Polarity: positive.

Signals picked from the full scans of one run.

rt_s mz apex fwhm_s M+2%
946 399.212 2.6e1 4 -
947 576.545 6.5e1 10 -
947 567.561 5.3e1 7 -
947 356.188 3.9e1 3 -
947 512.518 3.9e1 29 -
947 531.266 3.5e1 6 -
947 575.528 3.1e1 6 -
947 939.600 2.9e1 4 -
947 612.645 2.8e1 4 -
947 354.194 8.6e1 4 -
947 471.250 4.8e1 9 -
947 652.670 4.5e1 5 -
947 537.526 2.7e1 5 -
947 561.514 2.7e1 3 -
947 422.184 2.7e1 3 -
947 572.522 2.6e1 5 -
947 284.908 2.0e1 3 -
947 527.540 1.9e1 3 -
947 831.519 1.9e1 5 -
948 554.562 6.8e1 54 -
948 630.585 4.7e1 6 -
948 688.662 3.8e1 9 -
948 617.579 3.2e1 14 -
948 682.621 2.3e1 7 -
948 691.672 2.2e1 5 -
948 657.592 1.9e1 4 -
948 566.566 8.2e1 27 -
948 522.503 4.5e1 36 -
948 621.624 3.3e1 5 -
948 929.605 2.0e1 4 -
949 550.529 6.9e1 8 -
949 634.626 6.6e1 29 -
949 596.610 5.1e1 9 -
949 588.551 5.1e1 13 -
949 494.471 3.0e1 5 -
949 555.579 2.7e1 6 -
949 165.994 2.3e1 7 -
949 115.967 1.9e1 5 -
949 536.516 6.4e1 70 -
949 441.314 6.4e1 5 -
